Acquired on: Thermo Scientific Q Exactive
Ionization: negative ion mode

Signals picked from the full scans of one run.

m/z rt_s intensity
118.918 63 3.8e5
137.892 64 4.6e4
143.915 65 5.8e4
134.895 66 4.0e5
498.930 66 1.5e5
136.892 66 1.4e5
145.971 66 6.5e4
91.022 66 3.7e5
180.010 66 6.0e4
735.119 67 7.9e4
671.107 67 1.7e5
698.286 67 1.4e5
249.956 67 1.3e5
595.155 67 1.1e5
521.137 67 8.7e4
154.994 67 6.5e4
376.074 68 3.8e5
598.130 68 3.4e5
607.094 68 3.3e5
393.277 68 3.2e5
135.045 68 3.0e5
543.082 68 3.0e5
602.089 68 2.0e5
526.090 68 2.0e5
423.074 68 1.8e5
151.006 68 1.5e5
447.118 68 1.5e5
443.247 68 1.5e5
600.109 68 1.4e5
497.093 68 1.2e5
557.098 68 1.1e5
395.275 68 1.1e5
329.270 68 1.0e5
507.085 68 9.6e4
451.151 68 8.4e4
273.917 68 5.5e4
373.100 68 3.4e5
521.082 68 2.7e5
461.348 68 2.6e5
301.166 68 2.6e5
150.009 68 2.5e5
221.155 68 2.4e5
74.990 68 2.3e5
413.291 68 2.1e5
247.170 68 1.9e5
207.945 68 1.8e5
376.271 68 1.7e5
463.095 68 1.7e5
445.084 68 1.7e5
461.291 68 1.7e5
437.290 68 1.5e5
429.195 68 1.5e5
507.030 68 1.4e5
91.957 68 1.0e5
431.032 68 1.0e5
351.052 68 9.4e4
621.110 68 8.6e4
581.049 68 8.5e4
117.929 68 8.3e4
226.062 68 7.3e4
415.288 68 6.9e4
420.297 69 4.3e5
389.077 69 4.3e5
361.187 69 4.0e5
479.069 69 3.4e5
205.160 69 3.3e5
339.200 69 3.1e5
452.072 69 2.6e5
349.055 69 2.4e5
403.306 69 2.2e5
167.020 69 1.9e5
493.085 69 1.9e5
434.275 69 1.8e5
234.158 69 1.3e5
667.532 69 1.3e5
183.984 69 1.2e5
92.022 69 1.1e5
317.072 69 1.1e5
436.273 69 1.1e5
372.275 69 1.1e5
676.108 69 1.1e5
467.244 69 9.5e4
404.150 69 8.4e4
219.977 69 7.2e4
213.113 69 6.3e4
476.192 69 4.4e5
265.148 69 4.3e5
528.070 69 2.8e5
449.173 69 2.4e5
433.012 69 2.4e5
436.291 69 2.3e5
375.025 69 2.1e5
300.080 69 1.9e5
415.306 69 1.8e5
243.069 69 1.7e5
514.018 69 1.6e5
491.358 69 1.5e5
413.197 69 1.4e5
429.073 69 1.4e5
301.077 69 1.3e5
449.097 69 1.2e5
459.202 69 1.2e5
406.244 69 1.2e5
289.948 69 8.7e4
204.000 69 6.1e4
445.199 70 3.1e5
448.174 70 2.0e5
275.036 70 1.9e5
249.149 70 1.7e5
466.302 70 1.7e5
243.053 70 1.6e5
357.014 70 1.3e5
375.079 70 1.3e5
215.015 70 1.3e5
405.286 70 1.2e5
321.063 70 7.9e4
391.056 70 6.8e4
378.054 71 2.8e5
389.047 71 2.1e5
305.049 71 1.5e5
124.984 71 1.3e5
316.057 71 1.3e5
317.054 71 9.4e4
237.149 71 6.8e4
315.137 71 3.2e5
313.119 71 3.2e5
302.055 71 2.1e5
225.994 71 9.2e4
483.169 72 2.0e5
217.976 72 1.9e5
209.949 72 1.8e5
243.899 72 1.7e5
101.981 72 1.4e5
376.115 72 1.3e5
311.295 72 1.1e5
252.930 72 8.6e4
148.952 72 3.2e5
613.541 72 2.5e5
402.020 72 2.2e5
301.006 72 2.1e5
309.280 72 1.3e5
439.999 72 1.1e5
307.264 73 3.8e5
343.285 73 3.5e5
269.248 73 3.3e5
158.061 73 1.4e5
377.004 73 1.3e5
300.026 73 4.4e5
226.061 73 3.5e5
277.217 73 2.9e5
273.186 73 2.7e5
337.236 73 2.1e5
304.035 73 1.8e5
341.269 73 1.7e5
187.007 73 1.4e5
226.007 73 1.3e5
227.004 73 9.0e4
177.092 73 6.4e4
299.259 74 4.0e5
224.165 74 3.9e5
280.138 74 3.4e5
580.362 74 3.2e5
555.272 74 3.2e5
299.201 74 3.0e5
320.169 74 2.8e5
314.975 74 2.8e5
361.182 74 2.6e5
258.153 74 2.6e5
313.238 74 2.4e5
619.289 74 2.3e5
199.134 74 2.2e5
285.207 74 2.1e5
160.935 74 2.1e5
193.123 74 2.1e5
227.165 74 2.0e5
240.106 74 2.0e5
452.278 74 2.0e5
259.118 74 2.0e5
265.075 74 1.9e5
524.278 74 1.9e5
279.614 74 1.8e5
209.155 74 1.8e5
243.196 74 1.7e5
270.171 74 1.7e5
215.165 74 1.6e5
236.105 74 1.5e5
277.144 74 1.4e5
480.309 74 1.4e5
210.150 74 1.4e5
295.228 74 1.4e5
356.171 74 1.3e5
391.192 74 1.3e5
253.123 74 1.2e5
97.066 74 1.2e5
315.196 74 1.1e5
285.134 74 1.0e5
239.092 74 9.6e4
427.169 74 8.7e4
207.139 74 8.3e4
512.268 75 3.6e5
